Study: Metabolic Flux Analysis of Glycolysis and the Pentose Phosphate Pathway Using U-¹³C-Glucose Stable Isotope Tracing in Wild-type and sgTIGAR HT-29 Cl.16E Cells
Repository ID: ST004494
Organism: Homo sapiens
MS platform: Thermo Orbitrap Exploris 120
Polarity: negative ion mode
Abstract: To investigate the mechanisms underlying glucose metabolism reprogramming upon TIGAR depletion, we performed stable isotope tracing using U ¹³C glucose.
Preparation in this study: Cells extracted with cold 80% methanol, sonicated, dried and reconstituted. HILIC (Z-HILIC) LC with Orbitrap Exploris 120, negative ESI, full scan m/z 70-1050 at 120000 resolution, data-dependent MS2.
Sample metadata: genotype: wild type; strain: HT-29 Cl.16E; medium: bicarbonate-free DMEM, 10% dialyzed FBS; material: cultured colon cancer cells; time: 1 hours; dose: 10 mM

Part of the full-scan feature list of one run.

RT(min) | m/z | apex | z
3.45 | 220.050 | 1.7e6 | -
3.45 | 319.007 | 1.3e6 | 1
3.45 | 285.045 | 1.2e6 | -
3.45 | 166.837 | 1.1e6 | -
3.45 | 367.105 | 1.1e6 | 1
3.45 | 168.832 | 1.0e6 | -
3.45 | 194.906 | 9.7e5 | -
3.45 | 288.054 | 9.5e5 | -
3.45 | 372.129 | 9.2e5 | -
3.45 | 96.922 | 8.2e5 | -
3.45 | 378.149 | 7.3e5 | -
3.45 | 327.024 | 6.8e5 | -
3.45 | 324.030 | 6.0e5 | -
3.45 | 282.033 | 5.7e5 | -
3.45 | 180.860 | 5.7e5 | -
3.45 | 159.905 | 4.9e5 | -
3.45 | 218.033 | 4.5e5 | -
3.45 | 366.109 | 4.1e5 | -
3.45 | 144.870 | 4.1e5 | -
3.45 | 245.043 | 3.6e5 | -
3.45 | 178.859 | 3.6e5 | -
3.45 | 177.860 | 3.5e5 | -
3.45 | 209.067 | 3.3e5 | -
3.45 | 174.861 | 3.3e5 | -
3.45 | 132.030 | 2.9e5 | -
3.45 | 378.142 | 2.8e5 | -
3.45 | 318.010 | 2.7e5 | -
3.45 | 169.831 | 2.6e5 | -
3.45 | 211.073 | 2.5e5 | -
3.45 | 126.020 | 2.3e5 | -
3.45 | 82.030 | 1.8e5 | -
3.45 | 92.034 | 9.9e5 | -
3.45 | 198.954 | 5.0e5 | -
3.45 | 158.939 | 4.1e5 | -
3.45 | 88.040 | 3.5e5 | -
3.46 | 99.926 | 6.0e5 | -
3.46 | 132.868 | 3.6e5 | -
3.46 | 142.973 | 3.6e5 | -
3.46 | 187.042 | 2.3e5 | -
3.46 | 193.979 | 2.5e5 | -
3.46 | 836.674 | 2.0e5 | -
3.47 | 694.667 | 2.1e5 | -
3.47 | 132.868 | 9.0e5 | -
3.48 | 695.998 | 2.1e5 | -
3.48 | 87.973 | 2.1e5 | -
3.49 | 217.037 | 2.6e5 | -
3.49 | 944.511 | 1.9e5 | -
3.50 | 94.925 | 1.3e6 | -
3.50 | 840.003 | 2.6e5 | -
3.50 | 836.009 | 2.2e5 | -
3.50 | 694.001 | 2.1e5 | -
3.50 | 872.676 | 1.9e5 | -
3.51 | 70.946 | 3.0e5 | -
3.51 | 120.031 | 1.9e5 | -
3.51 | 944.012 | 1.8e5 | -
3.51 | 209.155 | 3.1e5 | -
3.51 | 695.332 | 2.0e5 | -
3.51 | 166.835 | 3.8e5 | -
3.51 | 839.337 | 1.8e5 | 1
3.52 | 163.840 | 1.6e6 | -
3.52 | 837.340 | 2.5e5 | -
3.52 | 133.052 | 2.4e5 | -
3.52 | 82.030 | 2.3e5 | -
3.52 | 92.034 | 1.4e6 | -
3.52 | 838.672 | 2.9e5 | -
3.52 | 120.032 | 2.2e5 | -
3.53 | 94.925 | 1.8e6 | -
3.53 | 128.892 | 1.7e6 | -
3.53 | 99.926 | 8.7e5 | -
3.53 | 838.006 | 4.6e5 | -
3.53 | 195.976 | 3.3e5 | -
3.53 | 126.031 | 3.3e5 | -
3.54 | 112.986 | 8.8e5 | -
3.54 | 102.020 | 5.2e5 | -
3.54 | 72.943 | 2.0e5 | -
3.54 | 82.954 | 1.6e6 | -
3.54 | 136.863 | 6.5e5 | -
3.54 | 165.019 | 2.3e5 | -
3.54 | 874.006 | 1.9e5 | -
3.55 | 160.842 | 1.4e6 | -
3.55 | 129.032 | 6.4e5 | -
3.55 | 105.019 | 3.2e5 | -
3.55 | 225.934 | 2.2e5 | -
3.55 | 945.010 | 1.8e5 | -
3.55 | 134.865 | 1.2e6 | -
3.55 | 146.046 | 6.4e5 | -
3.55 | 84.045 | 5.1e5 | -
3.55 | 132.049 | 4.7e5 | -
3.55 | 318.980 | 2.8e5 | -
3.55 | 178.859 | 2.2e5 | -
3.55 | 136.862 | 2.0e5 | -
3.56 | 92.034 | 1.8e6 | -
3.56 | 201.071 | 4.8e5 | 1
3.56 | 223.955 | 2.5e5 | -
3.56 | 202.079 | 1.6e6 | -
3.56 | 102.020 | 8.1e5 | -
3.56 | 192.034 | 4.1e5 | -
3.56 | 221.958 | 3.2e5 | -
3.56 | 203.087 | 8.5e5 | -
3.56 | 142.051 | 6.7e5 | -
3.56 | 140.976 | 3.6e5 | -
3.56 | 118.993 | 3.3e5 | -
3.57 | 100.040 | 5.4e5 | -
3.57 | 145.062 | 4.1e5 | -
3.57 | 171.078 | 2.9e5 | -
3.57 | 131.045 | 2.7e5 | -
3.57 | 253.145 | 1.9e5 | -
3.57 | 117.019 | 1.0e6 | 1
3.57 | 73.030 | 6.3e5 | -
3.57 | 133.052 | 3.7e5 | -
3.57 | 112.999 | 2.6e5 | -
3.57 | 837.007 | 2.4e5 | -
3.57 | 187.098 | 2.1e5 | -
3.58 | 135.895 | 9.6e5 | -
3.58 | 133.014 | 2.1e5 | -
3.58 | 162.839 | 1.6e6 | -
3.58 | 80.965 | 7.2e5 | -
3.58 | 84.951 | 7.0e5 | -
3.58 | 98.025 | 6.4e5 | -
3.58 | 126.031 | 3.8e5 | -
3.58 | 211.073 | 3.5e5 | -
3.58 | 159.041 | 3.2e5 | -
3.59 | 220.093 | 7.1e5 | -
3.59 | 198.954 | 4.9e5 | -
3.59 | 168.989 | 4.3e5 | -
3.59 | 180.860 | 3.8e5 | -
3.59 | 152.937 | 1.8e5 | -
3.59 | 72.045 | 3.0e5 | -
3.60 | 88.040 | 7.2e5 | -
3.60 | 104.035 | 4.5e5 | -
3.60 | 130.051 | 3.3e5 | -
3.60 | 219.107 | 2.6e5 | -
3.60 | 481.977 | 2.5e5 | -
3.60 | 225.054 | 1.8e5 | -
3.60 | 78.959 | 8.4e5 | -
3.60 | 276.932 | 5.1e5 | -
3.60 | 157.908 | 1.8e6 | -
3.60 | 167.834 | 1.6e6 | -
3.60 | 96.970 | 9.2e5 | -
3.60 | 324.030 | 7.0e5 | -
3.60 | 282.033 | 4.9e5 | -
3.60 | 318.010 | 4.7e5 | 1
3.60 | 265.019 | 4.5e5 | -
3.60 | 307.112 | 4.0e5 | 1
3.60 | 177.860 | 4.0e5 | -
3.60 | 146.867 | 3.9e5 | -
3.60 | 258.110 | 2.8e5 | -
3.60 | 176.859 | 2.3e5 | -
3.60 | 258.921 | 2.0e5 | -
3.60 | 290.050 | 1.9e5 | -
3.61 | 283.030 | 1.7e6 | -
3.61 | 319.007 | 1.5e6 | 1
3.61 | 135.895 | 1.4e6 | -
3.61 | 158.939 | 5.6e5 | -
3.61 | 191.020 | 5.2e5 | -
3.61 | 222.047 | 5.0e5 | -
3.61 | 120.032 | 2.1e5 | -
3.61 | 221.060 | 1.8e5 | -
3.61 | 378.149 | 7.6e5 | -
3.61 | 288.054 | 6.9e5 | -
3.61 | 156.912 | 6.3e5 | -
3.61 | 271.039 | 4.4e5 | -
3.61 | 114.921 | 3.6e5 | -
3.61 | 483.119 | 3.0e5 | -
3.61 | 339.056 | 1.8e5 | -
3.61 | 270.043 | 1.8e5 | -
3.62 | 367.105 | 1.2e6 | 1
3.62 | 180.067 | 4.1e5 | -
3.62 | 447.162 | 2.8e5 | -
3.62 | 378.142 | 2.6e5 | -
3.62 | 372.122 | 2.3e5 | -
3.62 | 170.829 | 1.8e5 | -
3.62 | 441.142 | 1.7e5 | -
3.62 | 96.922 | 1.0e6 | -
3.62 | 372.129 | 9.9e5 | -
3.62 | 179.056 | 8.4e5 | -
3.62 | 477.099 | 4.3e5 | -
3.62 | 174.861 | 3.8e5 | -
3.62 | 366.109 | 3.2e5 | -
3.62 | 212.839 | 2.7e5 | -
3.62 | 111.009 | 2.3e5 | -
3.62 | 154.881 | 2.1e5 | -
3.62 | 272.795 | 2.1e5 | -
3.63 | 194.906 | 1.3e6 | -
3.63 | 268.801 | 8.1e5 | -
3.63 | 112.922 | 7.4e5 | -
3.63 | 180.860 | 6.3e5 | -
3.63 | 210.842 | 6.3e5 | -
3.63 | 270.798 | 5.3e5 | -
3.63 | 285.001 | 5.1e5 | -
3.63 | 266.804 | 4.8e5 | -
3.63 | 361.007 | 4.1e5 | -
3.63 | 208.845 | 3.4e5 | -
3.63 | 275.054 | 2.9e5 | -
3.63 | 179.860 | 2.7e5 | -
3.63 | 476.103 | 2.3e5 | -
3.63 | 226.083 | 2.2e5 | -
3.63 | 536.578 | 2.1e5 | -
3.63 | 133.887 | 2.0e5 | -
3.63 | 592.539 | 1.8e5 | -
